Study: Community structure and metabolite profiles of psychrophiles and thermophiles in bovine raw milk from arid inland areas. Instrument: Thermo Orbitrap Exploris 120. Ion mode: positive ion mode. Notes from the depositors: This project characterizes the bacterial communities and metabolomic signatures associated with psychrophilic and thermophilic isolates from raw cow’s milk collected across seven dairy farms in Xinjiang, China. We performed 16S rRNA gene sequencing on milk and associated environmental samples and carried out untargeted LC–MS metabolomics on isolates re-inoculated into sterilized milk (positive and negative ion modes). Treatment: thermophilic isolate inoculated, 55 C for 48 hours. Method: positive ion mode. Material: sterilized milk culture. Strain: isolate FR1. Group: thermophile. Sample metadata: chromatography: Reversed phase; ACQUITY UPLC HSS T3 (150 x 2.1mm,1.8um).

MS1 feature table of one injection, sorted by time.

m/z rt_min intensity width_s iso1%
646.478 6.04 1.0e5 2 -
111.117 6.04 1.0e5 3 -
524.854 6.05 6.9e5 7 59
344.353 6.05 4.2e5 3 21
513.862 6.05 3.0e5 5 57
751.622 6.05 3.0e5 3 41
361.106 6.05 1.5e5 3 -
129.128 6.05 1.5e5 3 -
572.403 6.05 1.1e5 4 -
684.479 6.05 1.0e5 7 -
666.543 6.05 2.1e5 7 -
528.376 6.05 1.5e5 3 -
662.466 6.05 1.5e5 5 -
244.228 6.05 1.4e5 3 -
527.833 6.05 1.1e5 6 -
644.436 6.06 1.0e5 6 63
753.500 6.06 2.2e5 6 -
401.252 6.06 1.8e5 3 -
440.323 6.06 1.7e5 2 -
516.341 6.06 1.3e5 5 -
515.367 6.06 1.1e5 4 -
748.544 6.07 5.4e5 6 36
661.463 6.07 3.3e5 7 88
707.394 6.07 1.7e5 19 -
354.301 6.07 1.4e5 4 63
140.069 6.07 1.4e5 28 -
445.278 6.07 1.3e5 2 -
663.940 6.07 2.8e5 8 -
494.327 6.07 1.4e5 6 -
396.297 6.07 1.4e5 2 -
525.036 6.07 1.1e5 2 -
397.202 6.08 2.5e5 4 -
505.317 6.08 2.2e5 5 54
406.330 6.08 2.2e5 30 -
493.354 6.08 1.6e5 3 -
315.121 6.08 1.2e5 2 -
502.840 6.09 6.9e5 7 64
270.316 6.09 5.3e5 3 26
470.370 6.09 3.0e5 4 31
475.326 6.09 1.6e5 4 -
527.332 6.09 1.5e5 8 47
644.405 6.09 1.4e5 6 -
191.180 6.09 1.2e5 5 -
495.832 6.09 1.0e5 3 -
639.450 6.09 5.2e5 5 66
227.201 6.09 2.2e5 3 -
249.183 6.09 1.6e5 3 -
512.346 6.09 1.6e5 7 -
502.294 6.09 1.4e5 6 -
526.687 6.10 1.3e5 6 86
426.344 6.10 1.3e5 3 -
478.323 6.10 5.4e5 2 33
372.348 6.10 5.0e5 2 29
149.060 6.10 2.8e5 2 -
473.819 6.10 1.2e5 4 -
201.164 6.10 1.1e5 10 -
704.518 6.11 6.5e5 11 37
641.927 6.11 3.9e5 7 70
491.849 6.11 3.5e5 6 50
600.410 6.11 1.2e5 6 -
284.332 6.11 7.6e5 3 20
193.123 6.11 6.4e5 4 13
518.407 6.11 4.9e5 3 37
483.336 6.11 2.1e5 6 55
481.831 6.11 1.6e5 9 -
461.825 6.11 1.1e5 6 -
938.665 6.11 1.0e5 6 -
907.537 6.11 1.0e5 8 -
740.251 6.12 4.5e5 2 46
745.206 6.12 4.0e5 2 51
768.282 6.12 2.3e5 2 40
318.099 6.12 1.8e5 2 -
337.106 6.12 1.2e5 2 -
449.830 6.12 1.1e5 3 -
679.462 6.12 1.1e5 3 -
650.478 6.12 1.6e5 2 64
487.299 6.12 1.1e5 31 -
682.490 6.12 1.0e5 4 -
371.364 6.13 4.8e5 3 28
424.214 6.13 3.9e5 2 35
446.195 6.13 2.7e5 2 35
461.323 6.13 1.9e5 6 -
327.009 6.13 1.8e5 3 -
652.952 6.13 1.5e5 4 92
283.061 6.13 1.3e5 2 -
385.202 6.13 1.2e5 3 -
600.911 6.13 1.2e5 6 -
393.346 6.13 1.2e5 3 -
415.391 6.13 1.1e5 2 -
617.437 6.13 6.6e5 7 60
620.417 6.13 3.4e5 7 48
469.836 6.13 3.4e5 7 56
628.465 6.13 2.9e5 2 75
483.305 6.13 2.6e5 6 -
512.012 6.13 1.2e5 7 -
622.392 6.13 1.2e5 7 100
630.939 6.14 2.3e5 4 76
708.397 6.14 1.0e5 9 -
606.452 6.14 4.4e5 2 73
608.927 6.14 4.1e5 3 66
